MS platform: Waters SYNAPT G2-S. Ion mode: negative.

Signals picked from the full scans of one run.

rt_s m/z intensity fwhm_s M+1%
274 224.057 1.6e2 58 -
274 253.078 1.4e2 21 -
274 290.141 1.2e2 15 -
277 387.115 2.2e2 102 -
277 229.145 2.0e2 35 -
277 806.418 1.8e2 35 -
277 250.145 1.7e2 26 -
277 145.050 1.6e2 41 -
277 182.875 1.5e2 40 -
277 214.144 1.4e2 32 -
277 354.203 1.3e2 44 -
280 165.022 2.5e2 44 -
280 275.090 2.2e2 90 -
280 411.348 2.1e2 258 -
280 214.052 1.5e2 55 -
283 212.981 1.9e2 29 -
283 409.311 1.8e2 55 -
283 181.008 1.8e2 93 -
283 951.679 1.4e2 61 -
283 341.143 1.3e2 32 -
286 267.149 2.7e2 20 -
286 425.258 2.6e2 239 -
286 274.983 1.7e2 29 -
286 277.181 1.7e2 64 -
286 544.311 1.5e2 14 -
286 337.132 1.2e2 41 -
289 179.000 2.8e2 26 -
289 469.220 2.7e2 49 -
289 263.132 2.3e2 90 -
289 806.411 2.2e2 213 -
289 181.052 2.1e2 37 -
289 238.072 1.8e2 101 -
289 186.114 1.7e2 64 -
289 128.929 1.6e2 61 -
289 217.110 1.5e2 26 -
289 169.088 1.4e2 20 -
294 186.037 2.2e2 78 -
294 101.934 2.1e2 177 -
294 258.052 2.0e2 40 -
294 471.334 1.9e2 79 -
294 185.082 1.8e2 26 -
294 380.271 1.7e2 26 -
294 212.910 1.6e2 26 -
294 449.293 1.5e2 29 -
294 353.163 1.5e2 32 -
294 347.118 1.5e2 38 -
294 395.171 1.4e2 26 -
294 321.173 1.4e2 32 -
294 341.004 1.3e2 29 -
297 176.960 2.6e2 35 -
297 295.177 2.3e2 229 -
297 341.269 1.9e2 34 -
297 520.378 1.8e2 58 -
297 338.210 1.8e2 32 -
297 627.452 1.6e2 32 -
297 273.171 1.5e2 32 -
297 68.996 1.4e2 29 -
300 571.349 2.0e2 99 -
300 792.500 2.0e2 75 -
300 86.986 1.5e2 49 -
303 240.027 1.9e2 81 -
303 423.159 1.6e2 49 -
303 382.250 1.6e2 18 -
303 1032.583 1.5e2 52 -
303 102.957 1.4e2 29 -
303 301.165 1.2e2 18 -
306 258.055 2.7e2 93 -
306 451.214 2.4e2 69 -
306 429.286 1.5e2 29 -
306 378.158 1.5e2 46 -
306 209.104 1.5e2 35 -
306 162.020 1.5e2 29 -
309 171.066 2.2e2 50 -
309 208.987 1.9e2 29 -
309 441.198 1.8e2 58 -
309 209.093 1.7e2 23 -
309 306.076 1.2e2 23 -
312 365.236 2.5e2 289 -
312 292.947 2.3e2 253 -
312 399.276 2.0e2 76 -
312 327.125 1.9e2 66 -
312 160.892 1.8e2 148 -
312 413.196 1.8e2 24 -
312 210.042 1.7e2 17 -
312 146.986 1.6e2 50 -
312 197.021 1.6e2 26 -
312 298.956 1.2e2 29 -
312 296.044 1.1e2 18 -
315 398.232 2.2e2 186 -
315 151.040 2.0e2 124 -
315 323.125 2.0e2 148 -
315 391.253 1.8e2 79 -
315 273.208 1.7e2 20 -
315 659.403 1.7e2 156 -
315 130.983 1.5e2 61 -
318 327.266 2.2e2 37 -
318 475.172 2.0e2 119 -
318 488.308 1.6e2 49 -
318 293.212 1.3e2 38 -
323 335.192 2.3e2 23 -
323 328.183 2.0e2 96 -
323 281.175 2.0e2 280 -
323 168.030 1.9e2 165 -
323 369.174 1.8e2 29 -
323 199.025 1.6e2 67 -
323 492.364 1.5e2 26 -
323 338.125 1.4e2 23 -
326 267.197 2.1e2 66 -
326 209.095 1.9e2 21 -
326 293.140 1.9e2 29 -
326 223.986 1.4e2 38 -
326 381.157 1.4e2 23 -
326 738.484 1.1e2 34 -
329 237.079 2.0e2 165 -
329 227.165 1.6e2 72 -
329 222.041 1.6e2 18 -
329 130.993 1.4e2 52 -
329 158.892 1.4e2 76 -
329 382.250 1.4e2 15 -
329 118.967 1.4e2 110 -
332 351.184 2.7e2 145 -
332 627.456 2.4e2 58 -
332 257.043 2.2e2 107 -
332 350.125 1.6e2 29 -
332 311.296 1.5e2 34 -
332 527.314 1.5e2 26 -
332 249.978 1.5e2 108 -
332 485.353 1.2e2 18 -
332 441.206 1.2e2 15 -
335 185.082 2.2e2 55 -
335 967.680 1.7e2 46 -
335 357.163 1.5e2 12 -
335 271.191 1.4e2 35 -
335 347.115 1.2e2 26 -
338 199.098 2.1e2 58 -
338 327.126 1.6e2 41 -
338 93.035 1.4e2 61 -
338 323.159 1.3e2 29 -
338 409.148 1.3e2 15 -
338 267.234 1.2e2 26 -
341 385.194 1.9e2 46 -
341 223.098 1.8e2 43 -
341 181.012 1.7e2 29 -
341 243.196 1.6e2 49 -
341 210.077 1.5e2 26 -
341 240.027 1.4e2 87 -
341 341.141 1.3e2 40 -
341 239.094 1.2e2 18 -
344 144.982 1.7e2 35 -
344 251.018 1.5e2 43 -
344 298.957 1.4e2 17 -
344 183.102 1.3e2 35 -
347 443.302 1.8e2 41 -
347 176.961 1.8e2 26 -
347 554.263 1.7e2 226 -
347 279.127 1.5e2 29 -
347 489.300 1.4e2 41 -
347 365.156 1.3e2 20 -
347 290.139 1.2e2 26 -
352 267.157 2.7e2 47 -
352 223.008 2.7e2 264 -
352 457.318 2.6e2 181 -
352 220.147 2.0e2 78 -
352 485.348 2.0e2 78 -
352 409.311 1.9e2 23 -
352 217.111 1.8e2 32 -
352 209.118 1.1e2 20 -
355 469.161 2.3e2 73 -
355 179.037 2.1e2 227 -
355 351.219 2.0e2 26 -
355 86.986 1.8e2 66 -
355 182.009 1.6e2 23 -
355 627.412 1.2e2 26 -
358 328.184 2.4e2 84 -
358 138.104 1.9e2 116 -
358 327.219 1.8e2 29 -
358 229.953 1.7e2 20 -
358 316.948 1.6e2 38 -
358 329.197 1.5e2 32 -
358 344.139 1.5e2 29 -
358 354.147 1.2e2 40 -
361 249.978 2.1e2 23 -
361 806.416 1.9e2 55 -
361 129.976 1.8e2 119 -
361 164.895 1.5e2 29 -
361 102.957 1.5e2 43 -
361 257.213 1.5e2 29 -
361 383.142 1.4e2 66 -
361 395.174 1.4e2 64 -
364 341.108 2.7e2 23 -
364 342.203 2.5e2 101 -
364 225.150 2.2e2 154 -
364 159.894 2.2e2 388 -
364 310.930 2.1e2 177 -
364 201.114 1.9e2 148 -
364 293.142 1.7e2 53 -
364 152.036 1.6e2 41 -
364 209.085 1.6e2 32 -
364 292.985 1.5e2 46 -
367 239.067 2.1e2 67 -
